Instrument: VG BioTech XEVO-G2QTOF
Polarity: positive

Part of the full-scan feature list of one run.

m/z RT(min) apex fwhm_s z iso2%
186.957 0.10 6.5e2 5 - -
186.955 0.21 6.5e2 11 - -
186.959 0.30 6.2e2 1 - -
186.955 0.46 7.1e2 13 - -
186.956 0.55 6.2e2 12 - -
110.008 0.75 5.7e4 6 1 16
200.973 0.75 2.1e4 5 - -
128.019 0.75 2.0e4 6 1 16
151.035 0.75 1.5e4 6 - -
225.987 0.75 7.6e3 5 - -
114.987 0.75 3.8e3 6 - -
132.998 0.75 3.7e3 6 1 -
86.993 0.75 3.3e3 6 - -
152.036 0.75 3.1e3 6 - -
268.948 0.75 2.9e3 5 - -
156.014 0.75 2.4e3 6 - -
183.962 0.75 2.3e3 8 - -
105.003 0.75 2.1e3 6 1 -
153.033 0.75 2.0e3 6 - -
125.986 0.75 2.0e3 5 - -
270.946 0.75 1.4e3 3 - -
82.537 0.75 1.0e3 5 - -
286.957 0.75 8.3e2 3 - -
68.982 0.75 7.5e2 3 - -
526.905 0.75 6.7e2 3 - -
116.985 0.75 6.2e2 3 - -
84.959 0.75 5.6e2 5 - -
87.994 0.75 5.1e2 4 - -
112.086 0.77 1.9e3 6 - -
146.166 0.77 5.8e2 5 - -
212.848 0.84 4.5e3 3 - -
104.107 0.86 9.4e3 4 - -
148.060 0.88 2.8e4 4 1 -
130.049 0.88 2.5e4 4 1 -
219.026 0.88 3.2e3 9 - -
102.054 0.88 2.0e3 7 - -
84.044 0.88 1.7e3 4 - -
134.044 0.88 1.5e3 6 - -
120.065 0.88 6.5e2 4 - -
118.086 0.90 5.4e3 4 - -
162.113 0.90 1.0e3 8 - -
116.070 0.93 7.0e3 4 - -
138.054 0.93 4.8e3 4 - -
490.176 0.93 1.7e3 6 - -
543.133 0.95 7.0e3 7 - -
127.039 0.95 3.7e3 6 1 -
325.113 0.95 2.8e3 5 - -
145.050 0.95 2.0e3 6 - -
124.039 0.95 1.6e3 4 - -
163.060 0.95 1.3e3 7 - -
256.080 0.95 1.1e3 4 - -
142.122 0.95 1.0e3 5 - -
652.231 0.95 8.6e2 5 - -
143.081 0.95 8.0e2 6 - -
97.028 0.95 7.5e2 9 - -
98.984 0.95 7.2e2 16 - -
187.108 0.95 7.1e2 4 - -
146.092 0.95 6.8e2 3 - -
115.039 0.95 6.6e2 13 - -
99.043 0.95 5.9e2 5 - -
205.120 0.95 5.8e2 3 - -
199.062 0.95 5.8e2 4 - -
109.029 0.95 5.5e2 6 - -
381.079 0.97 3.1e4 9 1 10
132.138 0.97 6.6e3 5 - -
229.155 0.97 3.6e3 4 1 -
130.086 0.97 2.5e3 4 - -
269.149 0.97 2.1e3 8 - -
194.138 0.97 1.9e3 4 - -
337.090 0.97 1.9e3 5 1 15
181.053 0.97 1.4e3 4 - -
335.075 0.97 1.4e3 7 - -
85.029 0.97 1.2e3 10 - -
130.122 0.97 1.1e3 5 - -
174.075 0.97 1.1e3 4 - -
351.067 0.97 1.0e3 7 1 -
332.132 0.97 9.3e2 7 - -
160.096 0.97 7.9e2 7 - -
686.254 0.97 7.0e2 5 - -
263.016 0.99 2.6e3 11 - -
85.028 0.99 9.3e2 9 - -
206.102 0.99 7.3e2 13 - -
545.128 0.99 6.4e2 10 - -
277.034 1.00 9.5e2 10 - -
307.086 1.00 5.9e2 5 - -
189.039 1.06 6.8e2 14 - -
160.060 1.09 9.3e2 4 - -
277.972 1.10 2.0e3 6 - -
322.968 1.10 6.7e2 4 - -
344.089 1.11 5.5e2 9 - -
321.962 1.12 9.9e2 5 - -
322.972 1.12 7.2e2 2 - -
277.032 1.15 5.3e2 4 - -
379.969 1.17 5.7e2 4 - -
335.976 1.18 1.2e3 9 - -
118.086 1.20 1.8e3 4 - -
124.039 1.21 7.7e2 5 - -
174.077 1.21 7.4e2 5 - -
256.082 1.22 8.0e2 4 - -
130.123 1.23 1.0e3 4 - -
130.086 1.24 2.7e3 6 1 -
146.092 1.24 7.8e2 4 - -
201.956 1.26 1.0e3 25 - -
291.952 1.27 8.8e2 26 - -
132.138 1.29 8.1e3 5 - -
307.098 1.29 6.7e2 7 - -
160.097 1.30 1.1e3 4 - -
337.088 1.30 5.5e2 4 - -
335.075 1.34 6.9e2 8 1 -
344.134 1.35 1.1e3 6 - -
182.081 1.35 7.6e2 7 - -
172.095 1.39 5.4e2 5 - -
229.154 1.42 1.7e3 7 1 -
181.052 1.42 6.1e2 9 - -
137.060 1.44 2.0e3 8 1 -
269.150 1.44 1.6e3 5 1 -
172.098 1.44 5.6e2 13 - -
154.086 1.47 1.2e3 8 1 -
129.018 1.49 9.2e3 12 1 -
393.982 1.49 5.6e3 10 - -
437.972 1.49 4.7e3 10 1 7
157.013 1.49 3.0e3 21 1 -
175.023 1.49 1.5e3 21 - -
188.092 1.49 5.4e2 16 - -
139.002 1.50 6.2e3 21 1 -
111.007 1.50 2.2e3 11 - -
147.028 1.50 2.2e3 10 1 -
230.990 1.50 1.7e3 23 - -
130.049 1.55 1.1e3 16 - -
148.059 1.56 5.7e2 21 - -
294.191 1.60 1.9e3 7 - -
269.152 1.60 6.0e2 7 - -
160.107 1.61 1.0e3 7 - -
344.096 1.65 6.8e2 3 - -
344.090 1.67 7.5e2 4 1 -
141.958 1.70 6.3e2 19 1 29
332.135 1.75 3.7e3 4 1 -
242.625 1.75 7.5e2 7 - -
277.070 1.75 5.9e2 6 - -
202.143 1.75 5.1e2 5 - -
251.139 1.77 5.9e3 6 2 -
182.081 1.77 2.3e3 6 1 -
198.149 1.77 7.6e2 5 - -
277.067 1.77 5.8e2 7 - -
241.155 1.78 3.0e3 13 1 -
165.055 1.78 1.1e3 5 - -
101.024 1.78 5.2e2 6 - -
136.075 1.78 5.1e2 7 - -
221.092 1.80 2.9e3 4 - -
175.087 1.80 1.2e3 5 - -
170.044 1.80 1.0e3 6 - -
121.064 1.81 1.4e4 5 1 -
138.091 1.81 3.8e3 5 1 -
133.105 1.81 5.5e2 8 - -
174.126 1.84 5.3e2 2 - -
86.096 1.85 1.7e3 8 - -
132.102 1.89 7.8e3 8 - -
237.086 1.89 1.5e3 5 - -
308.195 1.89 1.4e3 10 1 -
212.090 1.89 8.4e2 4 - -
269.150 1.91 4.4e3 6 - -
202.179 1.92 2.6e3 4 - -
171.065 1.93 7.3e2 3 - -
258.149 1.94 6.1e2 4 - -
229.154 1.96 4.0e3 8 1 -
476.121 1.96 8.2e2 3 - -
291.083 1.96 1.6e3 7 - -
325.140 1.96 1.5e3 5 1 -
346.112 1.96 1.1e3 6 1 -
308.200 1.96 1.0e3 7 - -
146.062 1.96 5.2e2 5 - -
197.080 1.98 4.3e3 5 1 -
291.087 1.98 1.7e3 6 - -
258.145 1.98 1.1e3 6 - -
253.128 1.98 1.0e3 7 - -
265.155 1.98 6.1e2 4 - -
145.049 1.98 6.0e2 11 - -
165.053 1.99 9.1e2 4 1 -
203.081 2.02 4.9e3 6 1 -
221.092 2.02 4.7e3 5 - -
175.086 2.03 1.6e3 5 - -
151.075 2.05 3.0e4 4 1 -
168.101 2.05 1.0e4 4 1 -
480.244 2.05 1.2e3 2 - -
371.144 2.05 1.1e3 6 - -
476.117 2.05 9.1e2 4 - -
209.091 2.06 8.3e2 7 - -
476.126 2.06 7.1e2 9 - -
432.223 2.08 9.9e2 5 - -
197.058 2.09 9.8e2 3 - -
327.117 2.09 5.6e2 3 - -
607.239 2.10 7.4e2 8 - -
308.196 2.11 2.9e3 11 1 -
281.112 2.12 1.0e3 4 - -
311.123 2.12 6.0e2 4 - -
190.049 2.12 5.0e2 4 - -
605.234 2.15 1.6e4 7 1 -
181.062 2.15 1.7e3 5 - -
603.224 2.15 9.9e2 5 - -
411.071 2.16 9.3e2 4 - -
371.097 2.16 5.9e2 5 - -
127.070 2.16 5.5e2 4 - -
163.039 2.17 1.1e4 6 1 -
355.102 2.17 4.9e3 5 1 -
467.051 2.17 5.5e2 7 - -
193.070 2.18 1.3e3 9 - -
259.129 2.18 7.6e2 4 - -
411.064 2.18 6.8e2 2 - -
413.191 2.20 1.4e3 4 1 -
373.116 2.20 5.0e2 7 - -
400.151 2.21 6.9e2 4 - -
125.065 2.21 6.8e2 7 - -
251.139 2.22 1.8e5 4 1 2
249.124 2.22 5.3e3 3 1 -
234.113 2.22 3.5e3 4 1 -
232.095 2.22 8.7e2 5 - -
171.065 2.23 6.5e2 5 - -
373.112 2.25 5.6e2 9 - -
166.086 2.29 2.0e4 4 1 -
120.080 2.29 9.4e3 5 1 -
224.091 2.29 1.7e3 5 - -
209.091 2.29 1.0e3 4 - -
131.048 2.29 6.2e2 6 - -
192.063 2.30 7.9e2 5 - -
197.081 2.31 3.8e3 4 1 -
413.192 2.31 1.2e3 6 - -
135.067 2.31 5.0e2 4 - -
247.089 2.33 6.1e2 6 2 -
277.599 2.35 2.0e3 8 2 -
241.091 2.35 1.1e3 8 - -
285.596 2.35 8.4e2 4 2 -
305.065 2.35 6.4e2 5 - -
619.249 2.35 6.2e2 7 - -
589.255 2.35 5.8e2 9 - -
130.966 2.35 5.2e2 16 - -
278.607 2.36 1.5e4 6 2 -
556.208 2.36 4.8e3 6 1 9
214.086 2.36 1.7e3 6 2 -
270.094 2.36 1.6e3 6 2 -
589.241 2.36 1.6e3 6 1 -
130.050 2.36 1.2e3 6 - -
227.101 2.36 1.2e3 6 - -
481.175 2.36 5.1e2 5 - -
277.601 2.38 1.1e3 8 - -
171.064 2.41 8.1e2 6 - -
251.139 2.43 2.2e5 5 1 2
220.118 2.43 7.7e3 5 - -
234.112 2.43 5.1e3 3 1 -
163.038 2.43 3.1e3 5 - -
250.129 2.43 1.7e3 7 - -
249.123 2.44 5.1e3 7 - -
283.166 2.47 1.8e3 3 1 -
577.297 2.47 5.2e2 6 - -
605.236 2.48 8.0e3 5 1 5
219.050 2.49 1.2e3 7 - -
335.160 2.49 6.9e2 3 - -
235.144 2.51 1.2e4 5 1 -
206.044 2.56 1.8e4 4 1 -
335.116 2.56 8.0e2 6 - -
153.055 2.56 7.1e2 4 - -
158.961 2.56 1.2e3 29 - -
281.099 2.58 2.8e3 4 1 -
335.110 2.58 2.0e3 5 1 -
342.211 2.58 1.7e3 3 1 -
180.102 2.58 7.3e2 3 - -
258.132 2.64 9.9e2 2 - -
589.242 2.64 8.4e2 3 - -
404.227 2.65 7.8e2 2 - -
517.136 2.66 2.4e3 11 - -
499.125 2.66 9.4e2 6 - -
736.158 2.66 5.4e2 10 2 -
265.155 2.69 4.8e4 7 1 -
355.102 2.69 4.5e3 6 - -
177.054 2.69 3.1e3 5 - -
515.119 2.69 2.9e3 5 1 -
705.166 2.69 1.5e3 5 - -
803.134 2.69 7.7e2 11 1 -
163.038 2.71 6.7e3 6 1 -
448.194 2.73 6.8e3 5 1 -
235.145 2.73 3.2e3 7 - -
762.100 2.74 5.2e2 8 - -
660.171 2.76 9.2e3 7 1 6
287.116 2.76 5.6e3 8 1 29
307.168 2.76 4.2e3 3 - -
658.155 2.78 2.5e3 9 1 -
213.075 2.78 1.3e3 7 - -
659.155 2.78 8.8e2 11 - -
188.070 2.82 1.0e4 6 - -
205.097 2.82 8.4e3 5 - -
399.105 2.82 4.8e3 5 - -
181.085 2.84 3.9e4 7 - -
406.205 2.84 2.3e3 8 - -
179.035 2.84 5.2e2 7 - -
355.106 2.86 8.3e2 3 1 -
709.197 2.87 1.7e4 8 1 8
691.186 2.87 4.2e3 11 1 14
707.181 2.87 3.1e3 9 1 -
515.119 2.87 1.7e3 10 - -
1417.379 2.87 1.1e3 5 1 -
295.056 2.87 5.7e2 7 - -
158.963 2.87 5.5e2 7 - -
265.154 2.89 2.3e4 6 1 -
207.101 2.89 1.3e3 8 - -
177.054 2.90 1.1e3 8 - -
447.114 2.90 1.0e3 8 - -
280.117 2.90 7.8e2 5 - -
658.164 2.90 6.6e2 7 - -
627.156 2.95 7.4e3 5 - -
465.102 2.95 1.0e3 5 - -
684.236 2.95 7.7e2 5 - -
413.170 2.97 7.9e2 4 - -
666.212 2.97 5.6e2 5 - -
387.154 2.98 1.4e3 4 1 -
692.179 2.99 7.0e2 3 - -
158.960 2.99 8.9e2 6 - -
648.215 3.00 1.3e3 3 1 16
594.252 3.00 5.1e2 3 - -
660.175 3.01 1.3e3 4 - -
535.151 3.02 6.5e2 3 - -
579.206 3.02 5.1e2 3 - -
517.136 3.03 1.1e3 4 1 -
235.075 3.03 1.1e3 7 - -
355.102 3.09 7.9e4 6 1 3
559.611 3.09 6.6e3 5 1 2
393.057 3.09 3.6e3 6 1 -
190.050 3.09 2.7e3 5 - -
145.028 3.09 1.1e3 6 - -
1116.195 3.09 6.9e2 5 - -
163.038 3.10 1.3e5 6 1 1
400.159 3.10 2.2e3 6 - -
736.156 3.10 8.2e2 6 - -
707.180 3.10 7.7e2 7 - -
558.113 3.10 7.4e2 5 - -
1117.215 3.10 7.3e2 5 - -
337.094 3.10 5.6e2 6 - -
353.087 3.12 2.2e3 8 1 -
171.101 3.12 8.0e2 4 - -
153.091 3.12 5.5e2 3 - -
219.149 3.13 1.8e3 4 - -
378.214 3.13 9.0e2 4 - -
474.257 3.15 9.0e2 5 - -
217.155 3.16 4.0e3 3 - -
472.245 3.16 2.9e3 8 1 -
181.086 3.18 1.4e3 4 - -
440.152 3.22 1.1e3 6 - -
684.224 3.22 8.0e2 5 - -
685.239 3.22 5.3e2 6 1 -
229.155 3.23 9.7e2 3 - -
207.138 3.24 1.3e3 8 - -
225.149 3.24 5.4e2 9 - -
180.102 3.25 8.0e2 3 - -
456.071 3.26 7.7e2 5 - -
441.116 3.27 5.9e3 4 1 9
420.186 3.27 5.2e3 4 1 -
448.217 3.27 2.8e3 5 - -
295.104 3.27 2.4e3 3 - -
265.091 3.27 7.9e2 3 - -
97.028 3.27 6.3e2 4 - -
127.038 3.27 6.0e2 4 - -
325.139 3.30 4.3e3 3 - -
527.191 3.31 6.4e2 6 - -
595.164 3.32 2.1e3 4 - -
207.065 3.35 2.6e3 4 1 -
225.075 3.35 9.8e2 4 - -
291.176 3.35 6.0e2 5 - -
197.117 3.36 2.7e3 5 1 -
415.137 3.36 1.2e3 3 - -
137.060 3.36 6.7e2 5 - -
179.106 3.37 1.1e3 3 - -
227.127 3.37 6.8e2 7 - -
307.092 3.38 2.5e3 8 1 -
289.080 3.38 8.7e2 6 - -
355.102 3.39 6.1e3 4 1 -
393.058 3.39 2.2e3 4 1 -
329.105 3.39 5.5e2 4 - -
163.039 3.41 4.2e4 4 1 -
179.034 3.41 3.5e3 4 - -
353.087 3.41 2.6e3 4 1 -
193.070 3.41 1.7e3 3 - -
181.049 3.41 1.5e3 2 - -
391.043 3.41 1.2e3 3 - -
492.142 3.41 5.9e2 6 - -
207.065 3.43 2.3e3 5 - -
209.154 3.43 1.4e3 4 1 -
177.054 3.43 1.2e3 6 - -
369.121 3.45 5.8e2 7 - -
207.138 3.49 4.3e4 5 1 -
240.159 3.49 3.2e4 5 1 2
189.127 3.49 7.2e3 5 - -
225.149 3.49 5.5e3 5 - -
425.158 3.49 3.8e3 6 - -
149.096 3.49 2.9e3 5 - -
421.146 3.49 2.8e3 5 - -
163.111 3.49 2.8e3 5 - -
161.133 3.49 2.5e3 5 - -
135.116 3.49 2.2e3 6 1 -
432.258 3.49 1.9e3 5 - -
400.217 3.49 1.8e3 5 - -
370.134 3.49 1.2e3 9 - -
147.117 3.49 1.1e3 5 - -
